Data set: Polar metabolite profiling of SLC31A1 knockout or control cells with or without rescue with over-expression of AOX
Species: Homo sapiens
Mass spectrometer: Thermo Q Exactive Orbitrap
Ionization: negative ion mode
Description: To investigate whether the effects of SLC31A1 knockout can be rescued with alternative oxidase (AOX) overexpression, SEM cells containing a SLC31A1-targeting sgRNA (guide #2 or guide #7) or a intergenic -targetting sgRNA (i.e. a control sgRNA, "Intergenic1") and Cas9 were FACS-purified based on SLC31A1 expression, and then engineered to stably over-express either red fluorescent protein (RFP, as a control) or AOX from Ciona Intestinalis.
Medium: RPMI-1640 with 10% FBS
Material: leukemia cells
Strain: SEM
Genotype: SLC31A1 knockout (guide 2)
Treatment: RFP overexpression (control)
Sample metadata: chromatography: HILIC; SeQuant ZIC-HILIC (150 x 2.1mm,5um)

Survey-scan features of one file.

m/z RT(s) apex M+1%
962.645 1097 1.2e5 -
762.724 1097 1.1e5 -
469.824 1097 1.0e5 -
383.857 1098 2.0e5 23
293.899 1098 7.9e4 -
472.809 1098 7.9e5 6
284.899 1098 3.8e5 -
644.748 1098 3.6e5 -
363.860 1098 3.6e5 -
286.917 1098 2.6e5 -
285.933 1098 2.6e5 -
326.909 1098 2.5e5 -
288.896 1098 1.8e5 -
309.894 1098 1.7e5 -
392.881 1098 1.7e5 -
458.833 1098 1.4e5 -
978.619 1098 1.3e5 -
432.874 1098 1.2e5 -
325.925 1098 1.2e5 -
684.742 1098 1.1e5 -
583.777 1098 1.1e5 -
575.789 1098 1.1e5 -
656.756 1098 1.0e5 48
603.773 1098 9.6e4 -
538.780 1099 5.1e5 6
578.774 1099 3.1e5 6
269.901 1099 2.1e5 -
636.761 1099 1.4e5 -
697.731 1099 7.9e4 -
206.912 1100 6.6e5 -
750.715 1100 2.4e5 -
351.874 1100 1.5e5 -
272.901 1100 1.0e5 -
477.811 1100 9.8e4 33
485.798 1100 8.1e4 35
424.829 1101 3.4e5 25
434.814 1101 2.1e5 -
474.807 1101 1.4e5 -
432.816 1101 1.6e6 -
660.721 1101 2.7e5 -
766.689 1101 2.4e5 -
368.843 1101 2.4e5 4
205.917 1101 2.3e5 -
371.847 1101 2.1e5 -
872.654 1101 1.9e5 -
391.842 1101 1.5e5 -
219.961 1101 1.3e5 -
206.918 1101 1.2e5 -
591.763 1101 9.8e4 -
700.715 1101 9.6e4 -
540.778 1101 9.4e4 -
599.750 1101 8.1e4 -
619.749 1101 7.7e4 -
364.860 1101 7.6e4 -
200.942 1103 1.6e5 -
888.627 1103 1.1e5 -
203.929 1103 1.1e5 -
652.735 1103 9.9e4 -
328.850 1104 4.1e5 -
554.756 1104 3.8e5 6
180.932 1104 3.6e5 -
594.748 1104 2.1e5 -
450.788 1104 1.8e5 -
782.662 1104 1.7e5 -
440.803 1104 1.5e5 36
433.818 1104 1.4e5 -
490.781 1104 1.1e5 -
325.868 1104 1.1e5 -
493.785 1104 8.8e4 -
206.929 1104 8.4e4 -
532.772 1104 8.3e4 -
448.790 1105 8.4e5 -
610.724 1105 1.4e5 -
382.819 1106 9.6e5 -
222.886 1106 8.2e5 3
488.783 1106 5.3e5 6
262.878 1106 4.8e5 2
161.958 1106 4.4e5 -
220.945 1106 3.3e5 -
140.940 1106 3.2e5 -
180.952 1106 2.2e5 -
384.817 1106 2.0e5 -
676.697 1106 1.8e5 34
304.870 1106 1.4e5 -
342.883 1106 1.3e5 -
156.952 1106 1.2e5 -
798.636 1106 1.1e5 -
379.834 1106 1.0e5 -
327.855 1106 1.0e5 -
300.873 1106 8.1e4 -
716.689 1106 7.6e4 -
72.970 1107 1.3e6 -
118.958 1107 3.1e5 -
119.002 1107 2.0e5 -
97.984 1107 1.4e5 -
904.601 1107 9.6e4 -
196.906 1107 7.7e4 -
194.908 1109 5.7e5 -
238.860 1109 2.6e5 -
570.730 1109 2.5e5 -
184.930 1109 2.3e5 -
302.891 1109 1.8e5 -
141.974 1109 1.2e5 -
285.875 1109 1.1e5 -
400.791 1109 1.0e5 -
74.968 1109 9.9e4 -
920.574 1109 8.8e4 -
814.610 1109 8.5e4 -
156.914 1109 8.1e4 -
501.772 1109 7.6e4 -
198.906 1110 7.3e5 -
221.891 1110 1.5e5 -
301.907 1110 8.8e4 -
342.826 1111 1.2e6 -
160.950 1112 1.3e6 -
276.854 1112 1.1e6 3
154.916 1112 5.3e5 -
464.764 1112 4.3e5 -
358.800 1112 3.5e5 -
344.824 1112 2.6e5 -
292.828 1112 1.4e5 -
466.762 1112 1.2e5 -
692.671 1112 1.2e5 -
520.730 1112 9.4e4 -
261.883 1112 9.4e4 -
414.767 1112 7.7e4 -
236.919 1112 7.7e4 -
572.728 1112 7.6e4 -
398.793 1113 3.5e5 -
236.861 1113 1.1e6 -
504.756 1113 2.7e5 -
480.738 1113 1.3e5 -
200.904 1113 1.2e5 -
320.844 1113 1.2e5 -
162.948 1113 1.1e5 -
360.798 1114 9.6e4 -
586.704 1115 1.3e5 11
750.715 1132 1.1e5 -
112.988 1133 1.0e5 -
363.860 1134 1.1e5 -
644.748 1135 1.7e5 -
383.857 1135 1.0e5 -
522.806 1138 1.7e5 -
408.856 1138 1.4e5 16
400.869 1139 3.7e5 -
856.681 1139 1.1e5 -
734.738 1139 8.4e4 -
440.861 1141 1.6e5 -
628.775 1141 1.4e5 -
562.801 1141 1.1e5 -
375.869 1141 1.0e5 -
506.833 1141 9.0e4 -
872.654 1141 8.8e4 -
355.873 1143 1.4e5 -
112.988 1147 1.0e5 -
129.019 1149 7.1e5 -
145.014 1171 4.3e5 -
94.993 1182 4.9e5 -
94.993 1193 5.3e5 -
145.015 1194 4.5e5 -
